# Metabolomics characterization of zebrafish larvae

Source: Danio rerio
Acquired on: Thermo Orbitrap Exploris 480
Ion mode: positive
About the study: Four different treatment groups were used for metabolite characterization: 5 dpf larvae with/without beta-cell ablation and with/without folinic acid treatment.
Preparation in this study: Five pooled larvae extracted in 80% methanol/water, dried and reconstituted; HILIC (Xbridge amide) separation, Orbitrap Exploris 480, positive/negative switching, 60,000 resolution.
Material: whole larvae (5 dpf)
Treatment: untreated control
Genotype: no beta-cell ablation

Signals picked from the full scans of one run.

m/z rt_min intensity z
184.124 10.80 1.8e5 -
188.176 10.82 5.6e5 1
198.087 10.82 2.5e5 -
100.112 10.82 2.1e5 -
182.081 10.82 2.0e5 -
81.045 10.83 6.9e5 -
200.197 10.86 3.6e5 -
158.096 10.87 1.0e5 -
72.081 10.89 3.0e5 -
172.152 10.91 1.0e5 -
72.081 10.97 3.1e5 -
90.091 10.99 1.2e5 -
199.181 11.01 2.3e5 -
81.045 11.03 6.6e5 -
132.102 11.03 1.1e5 -
182.081 11.04 3.6e5 -
97.040 11.06 1.0e5 -
74.096 11.09 2.4e5 -
144.982 11.09 1.6e5 -
98.071 11.09 1.4e5 -
81.045 11.20 6.6e5 -
169.170 11.23 1.1e5 -
114.066 11.35 5.9e5 1
136.062 11.53 2.3e5 -
80.037 11.53 1.0e5 -
152.118 11.69 1.9e5 -
81.045 11.83 6.4e5 -
100.112 11.89 2.2e5 -
82.053 11.92 1.7e5 -
81.045 11.97 6.6e5 -
246.206 12.05 4.5e5 -
182.081 12.05 1.4e5 -
279.093 12.11 1.5e5 1
114.066 12.19 5.9e5 -
98.071 12.22 7.8e5 1
85.076 12.22 4.5e5 1
74.060 12.22 1.9e5 -
87.092 12.22 1.7e5 -
101.071 12.22 1.4e5 -
179.093 12.22 1.1e5 -
103.087 12.22 9.8e4 -
197.103 12.22 9.4e4 -
140.002 12.27 4.6e5 -
146.165 12.29 1.7e5 1
183.061 12.34 5.5e5 -
167.048 12.41 2.6e5 -
155.154 12.42 1.1e5 -
142.035 12.44 3.1e5 1
166.051 12.44 2.0e5 -
124.024 12.44 1.6e5 1
199.039 12.49 2.0e5 -
180.978 12.52 1.0e5 -
140.002 12.58 7.0e5 -
199.001 12.58 1.0e5 -
203.086 12.59 3.1e5 -
158.012 12.67 4.7e5 -
176.139 12.68 2.2e5 -
268.999 12.69 2.0e5 -
300.946 12.69 8.7e4 -
200.023 12.73 3.0e5 -
184.045 12.73 2.4e5 -
123.055 12.73 1.5e5 -
194.118 12.77 2.3e5 -
195.977 12.77 1.0e5 -
170.081 12.79 2.7e5 1
151.096 12.81 9.7e4 -
268.104 12.82 1.6e5 1
174.039 12.83 9.4e4 -
114.091 12.84 1.3e5 -
112.051 12.86 1.0e5 -
152.057 12.90 2.5e5 -
140.002 12.92 6.0e5 -
252.109 12.92 1.4e5 -
186.995 12.96 1.7e5 -
284.972 12.97 1.6e5 -
202.969 12.97 1.2e5 -
179.035 12.98 9.1e4 -
195.123 12.99 1.3e5 -
